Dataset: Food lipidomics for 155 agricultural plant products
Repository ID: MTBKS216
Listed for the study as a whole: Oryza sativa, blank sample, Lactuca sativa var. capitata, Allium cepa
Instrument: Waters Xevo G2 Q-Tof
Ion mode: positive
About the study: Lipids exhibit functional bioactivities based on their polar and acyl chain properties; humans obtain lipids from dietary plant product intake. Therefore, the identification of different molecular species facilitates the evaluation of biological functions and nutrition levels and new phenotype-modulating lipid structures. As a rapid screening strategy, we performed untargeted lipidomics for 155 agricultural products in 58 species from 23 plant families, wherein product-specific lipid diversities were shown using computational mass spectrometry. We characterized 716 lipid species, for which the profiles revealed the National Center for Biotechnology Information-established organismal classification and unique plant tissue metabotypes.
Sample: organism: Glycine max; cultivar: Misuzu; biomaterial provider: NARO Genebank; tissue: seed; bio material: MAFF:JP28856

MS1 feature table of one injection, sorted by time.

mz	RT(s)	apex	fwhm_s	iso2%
952.777	320	7.2e2	21	-
193.149	320	6.9e2	21	-
951.801	320	6.2e2	17	-
185.117	320	6.1e2	22	-
947.650	322	1.9e3	15	-
841.638	322	1.9e3	12	-
251.184	322	1.4e3	17	-
953.724	322	1.2e3	14	-
888.712	322	9.9e2	17	-
975.731	322	8.0e2	15	-
931.793	324	1.8e3	17	-
874.708	324	1.2e3	13	-
886.701	324	1.1e3	19	-
887.729	324	1.0e3	8	-
906.751	324	8.8e2	28	-
898.734	324	7.9e2	11	-
817.645	324	7.1e2	10	-
932.774	327	2.2e3	7	-
103.112	327	9.7e2	19	-
171.103	327	7.6e2	43	-
213.152	327	6.0e2	27	-
879.724	327	5.9e2	12	-
939.747	329	2.0e3	8	-
228.199	329	1.3e3	12	-
913.720	329	1.3e3	12	-
806.644	329	1.3e3	7	-
936.764	329	8.2e2	27	-
151.098	329	7.9e2	130	-
1040.794	329	7.6e2	13	-
269.246	329	7.2e2	32	-
975.785	329	7.1e2	18	-
980.750	329	5.6e2	12	-
427.374	330	1.7e3	18	-
938.752	330	1.5e3	10	-
936.740	330	1.1e3	26	-
848.705	330	6.3e2	6	-
193.145	330	5.7e2	24	-
209.115	332	1.1e3	12	-
1012.763	332	6.4e2	12	-
962.703	333	2.2e3	30	-
170.130	333	2.0e3	70	-
858.624	333	2.0e3	16	-
875.696	333	1.3e3	20	-
984.779	333	1.2e3	22	-
912.726	333	1.1e3	16	-
846.627	333	9.6e2	15	-
854.662	335	2.1e3	7	-
190.958	335	1.4e3	32	-
923.671	335	1.1e3	14	-
129.104	335	9.3e2	55	-
961.776	335	9.1e2	18	-
876.701	336	1.3e3	8	-
884.703	336	1.3e3	12	-
950.701	336	1.1e3	14	-
444.397	336	7.6e2	12	-
844.580	336	7.3e2	10	-
1042.823	338	1.5e3	22	-
759.560	338	9.6e2	8	-
1057.840	338	6.5e2	19	-
119.088	338	5.9e2	24	-
926.597	341	2.0e3	13	-
896.758	341	1.1e3	13	-
933.775	343	1.1e3	24	-
1026.756	343	7.8e2	14	-
985.769	343	7.7e2	25	-
141.090	343	7.4e2	16	-
988.762	343	6.3e2	15	-
155.106	343	5.9e2	10	-
899.702	343	5.6e2	30	-
914.739	345	2.0e3	23	-
986.793	347	2.2e3	21	-
905.671	347	2.0e3	8	-
892.711	347	1.6e3	12	-
228.198	347	1.4e3	19	-
810.668	347	9.3e2	12	-
213.116	347	6.9e2	19	-
952.746	349	1.1e3	13	-
1043.829	349	1.0e3	21	-
1015.815	349	7.8e2	13	-
929.533	349	7.6e2	27	-
399.347	349	7.4e2	10	-
870.728	351	1.9e3	10	-
874.643	351	1.1e3	13	-
953.728	351	1.1e3	10	-
715.504	351	9.8e2	46	-
420.329	351	7.9e2	19	-
103.115	351	6.6e2	17	-
1058.855	353	1.2e3	8	-
896.770	353	9.1e2	21	-
759.564	353	6.8e2	36	-
279.163	355	1.5e3	17	-
1044.820	355	1.4e3	13	-
188.960	355	1.3e3	57	-
938.722	355	1.1e3	34	-
963.786	355	8.9e2	17	-
1044.836	357	2.1e3	19	-
666.561	357	1.3e3	8	-
998.821	357	1.1e3	21	-
1002.800	357	9.9e2	19	-
984.802	357	9.1e2	13	-
783.577	357	7.1e2	15	-
936.725	359	1.6e3	17	-
952.702	359	9.7e2	17	-
1018.827	359	7.9e2	19	-
239.128	359	6.4e2	25	-
883.729	361	1.9e3	19	-
901.708	361	1.9e3	17	-
901.745	361	1.4e3	17	-
962.787	361	1.3e3	40	-
891.733	361	1.1e3	10	-
716.514	361	7.9e2	12	-
940.729	363	2.2e3	17	-
923.672	363	2.0e3	17	-
859.631	363	1.6e3	10	-
786.591	363	9.3e2	25	-
959.795	363	7.0e2	15	-
371.317	363	6.9e2	17	-
1017.825	365	6.9e2	23	-
963.816	365	5.6e2	23	-
922.747	368	2.0e3	8	-
872.616	368	6.7e2	19	-
831.675	370	2.1e3	11	-
897.752	370	2.0e3	25	-
690.503	370	1.7e3	42	-
925.657	370	1.2e3	15	-
877.634	370	1.2e3	6	-
103.112	370	9.8e2	17	-
1020.809	370	9.1e2	9	-
967.766	372	2.3e3	21	-
1002.768	372	1.7e3	6	-
251.185	372	1.3e3	42	-
1046.836	372	1.2e3	21	-
905.604	372	7.6e2	23	-
1046.853	374	1.9e3	15	-
959.809	374	1.9e3	10	-
1004.812	374	9.5e2	13	-
1019.823	374	7.4e2	17	-
782.570	376	1.5e3	31	71
930.573	376	1.1e3	15	-
183.102	376	1.0e3	87	-
1001.823	376	9.1e2	19	-
716.518	376	5.9e2	13	-
691.501	376	5.8e2	17	-
279.158	378	2.0e3	15	-
714.507	378	1.6e3	93	-
933.681	378	1.5e3	8	-
906.607	378	1.3e3	15	-
965.806	378	1.2e3	17	-
171.149	378	9.7e2	72	-
193.146	378	9.2e2	33	-
890.678	378	6.9e2	11	-
985.808	378	6.2e2	25	-
167.108	378	6.0e2	23	-
990.842	380	1.9e3	15	-
910.598	380	1.8e3	19	-
892.741	380	1.5e3	15	-
1020.845	380	7.6e2	23	-
205.087	380	7.2e2	25	-
889.685	380	6.5e2	17	-
939.778	382	2.2e3	8	-
990.826	382	1.7e3	15	-
1026.839	382	1.7e3	11	-
957.782	382	1.7e3	20	-
910.529	382	1.5e3	15	-
838.672	384	1.8e3	6	-
1040.849	384	1.2e3	8	-
401.292	384	9.8e2	13	-
922.800	384	6.3e2	10	-
1050.771	384	6.2e2	17	-
842.658	386	2.3e3	8	-
1049.806	386	1.6e3	8	-
714.497	386	1.4e3	25	-
921.754	386	1.0e3	21	-
990.807	386	9.4e2	35	-
420.319	386	9.2e2	83	-
271.158	386	7.5e2	17	-
193.143	386	7.0e2	31	-
969.803	386	6.0e2	12	-
871.722	388	1.4e3	16	-
985.786	388	8.5e2	8	-
185.120	388	8.1e2	12	-
897.765	390	1.1e3	12	-
157.088	390	6.3e2	27	-
141.091	390	5.7e2	27	-
155.109	390	5.6e2	10	-
946.814	392	2.2e3	14	-
974.833	392	2.0e3	16	-
279.161	392	1.5e3	21	-
967.806	392	1.2e3	16	-
427.376	392	1.2e3	54	-
872.633	392	7.9e2	12	-
988.831	392	7.8e2	16	-
209.118	392	7.1e2	33	-
190.958	395	1.0e3	33	-
1003.829	395	6.9e2	23	-
1025.815	397	2.1e3	8	-
886.643	397	1.9e3	16	-
923.758	397	1.4e3	10	-
1024.812	397	1.2e3	8	-
913.920	397	9.2e2	10	-
922.775	397	8.4e2	13	-
892.721	399	1.6e3	20	-
1042.854	399	1.4e3	14	-
912.981	399	1.1e3	12	-
117.091	399	5.6e2	14	-
982.807	401	2.2e3	11	-
942.778	401	1.5e3	12	-
211.132	401	1.1e3	46	-
171.101	401	6.0e2	19	-
997.809	401	5.9e2	14	-
974.786	403	8.8e2	11	-
169.084	403	8.0e2	34	-
188.966	403	7.7e2	19	-
836.723	403	5.6e2	15	-
279.159	405	2.0e3	9	-
371.321	405	6.3e2	15	-
905.748	407	8.3e2	13	-
874.707	407	8.3e2	15	-
371.310	407	6.7e2	25	-
229.144	407	6.2e2	19	-
1031.877	409	1.3e3	18	-
1044.886	409	7.3e2	15	-
867.709	411	9.5e2	9	-
892.777	413	2.3e3	11	-
980.796	413	1.7e3	17	-
888.540	413	1.3e3	8	-
1004.845	413	1.2e3	13	-
190.955	413	1.2e3	27	-
228.192	413	1.0e3	23	-
597.491	413	9.0e2	17	-
913.021	413	8.9e2	9	-
783.585	413	7.2e2	12	-
229.148	413	7.1e2	30	-
984.817	415	2.2e3	25	-
981.793	415	1.9e3	12	-
1040.852	415	1.9e3	9	-
888.629	415	1.5e3	13	-
966.775	415	7.8e2	25	-
916.112	415	6.4e2	13	-
1032.851	415	5.9e2	10	-
896.764	417	2.0e3	11	-
914.968	417	7.2e2	12	-
1045.879	417	6.2e2	27	-
147.932	420	1.9e3	125	-
970.812	420	1.2e3	12	-
877.749	420	1.1e3	23	-
986.796	420	9.9e2	15	-
1002.860	420	6.1e2	19	-
986.832	422	1.4e3	12	-
894.809	422	8.3e2	15	-
197.119	422	6.1e2	36	-
876.766	423	1.9e3	19	-
251.185	423	1.8e3	64	-
101.061	423	5.6e2	13	-
873.756	425	1.9e3	19	-
869.721	425	1.7e3	10	-
371.318	425	6.6e2	40	-
420.322	425	6.6e2	19	-
1032.881	426	1.6e3	7	-
890.641	426	1.1e3	19	-
1003.842	426	5.9e2	12	-
908.681	428	1.1e3	10	-
916.123	428	8.3e2	17	-
193.144	428	7.7e2	33	-
1007.869	428	6.6e2	17	-
599.505	430	1.6e3	10	-
183.103	430	1.0e3	23	-
1017.864	430	5.7e2	12	-
983.808	432	1.9e3	14	-
170.123	432	1.1e3	16	-
917.938	432	9.5e2	14	-
914.152	432	9.5e2	10	-
878.787	432	6.7e2	29	-
788.681	435	1.4e3	10	-
1000.803	435	1.0e3	10	-
875.740	437	1.1e3	15	-
1046.874	437	9.4e2	8	-
922.731	439	2.0e3	10	-
121.123	439	1.8e3	73	-
939.753	439	1.7e3	21	-
227.127	439	1.1e3	19	-
914.554	439	5.7e2	13	-
962.829	441	1.9e3	23	-
876.767	441	1.3e3	8	-
690.507	441	1.1e3	23	-
878.768	441	9.6e2	21	-
985.803	441	9.1e2	10	-
896.803	441	7.7e2	11	-
981.820	443	1.2e3	13	-
211.135	443	9.9e2	48	-
905.706	443	6.2e2	17	-
934.826	445	1.8e3	15	-
170.130	445	1.8e3	56	-
858.759	445	1.0e3	9	-
876.797	445	1.0e3	13	-
195.131	445	1.0e3	6	-
750.635	445	9.6e2	11	-
1005.863	445	7.8e2	29	-
966.807	447	2.1e3	9	-
1004.844	447	1.3e3	21	-
1006.851	447	1.2e3	21	-
1018.864	447	1.2e3	11	-
919.024	447	1.1e3	21	-
888.965	447	5.7e2	13	-
924.762	449	2.2e3	23	-
984.807	449	2.1e3	8	-
881.727	449	1.3e3	12	-
939.732	449	1.2e3	12	-
1044.879	449	1.2e3	10	-
129.103	449	1.0e3	48	-
973.843	449	9.3e2	15	-
945.744	449	8.0e2	19	-
914.497	451	1.4e3	10	-
420.311	451	6.8e2	27	-
1030.861	453	2.0e3	16	-
279.159	453	1.5e3	22	-
228.197	453	1.4e3	87	-
877.766	453	1.0e3	22	-
690.498	453	9.2e2	36	-
188.959	455	1.3e3	56	-
227.132	455	8.7e2	16	-
201.113	455	6.6e2	22	-
255.158	457	7.0e2	14	-
948.769	459	1.8e3	14	-
964.837	459	1.6e3	8	-
891.651	459	1.2e3	18	-
902.820	459	1.2e3	14	-
1003.815	459	8.6e2	21	-
980.783	459	8.1e2	15	-
1006.830	459	7.0e2	25	-
875.702	461	2.0e3	15	-
913.690	461	1.1e3	16	-
890.523	461	7.4e2	11	-
916.998	461	6.7e2	12	-
993.813	461	6.6e2	18	-
190.958	463	1.3e3	54	-
991.878	463	1.0e3	12	-
1000.840	463	8.5e2	14	-
904.780	466	1.7e3	13	-
961.834	466	1.5e3	25	-
857.723	466	1.0e3	12	-
427.374	466	1.0e3	8	-
990.820	466	8.1e2	13	-
905.800	468	1.4e3	21	-
991.850	468	1.2e3	21	-
170.129	470	1.8e3	43	-
767.692	470	1.1e3	8	-
925.778	470	8.9e2	15	-
913.780	470	7.7e2	8	-
195.128	470	6.2e2	12	-
830.715	472	2.2e3	13	-
984.809	472	1.3e3	17	-
103.114	474	1.5e3	15	-
983.817	474	1.1e3	13	-
982.800	476	1.1e3	11	-
950.802	478	2.0e3	13	-
968.797	478	1.1e3	15	-
966.781	480	1.6e3	13	-
949.773	480	9.9e2	17	-
933.821	482	2.1e3	24	-
945.804	482	1.9e3	19	-
1013.832	482	7.1e2	15	-
419.313	485	2.0e3	11	-
190.953	485	1.5e3	19	-
427.376	485	1.0e3	15	-
952.788	485	8.5e2	21	-
914.775	487	2.2e3	9	-
930.811	487	2.0e3	11	98
887.750	487	1.8e3	13	-
945.841	487	1.8e3	19	-
947.814	487	1.3e3	39	-
962.851	487	9.4e2	11	-
714.505	487	9.0e2	11	-
927.785	487	8.1e2	11	-
988.864	489	1.9e3	15	-
958.805	489	9.2e2	17	-
879.490	493	2.2e3	9	-
902.055	495	1.5e3	9	-
918.700	500	1.6e3	11	-
1000.860	502	1.3e3	13	-
892.743	502	1.2e3	19	-
228.194	502	8.8e2	9	-
951.821	504	1.8e3	9	-
188.959	504	1.3e3	37	-
928.834	508	1.5e3	11	-
1044.660	515	5.6e2	9	-
1000.891	517	2.1e3	13	-
1030.888	517	1.3e3	11	-
986.815	519	8.5e2	19	-
886.643	521	2.1e3	9	-
149.023	521	5.6e2	8	-
894.756	523	2.2e3	10	-
930.807	523	1.1e3	17	-
811.757	523	1.1e3	9	-
228.195	523	9.8e2	9	-
251.187	525	9.8e2	18	-
951.793	532	7.1e2	23	-
1002.883	534	1.5e3	33	-
603.531	536	1.7e3	13	-
899.965	536	1.6e3	8	-
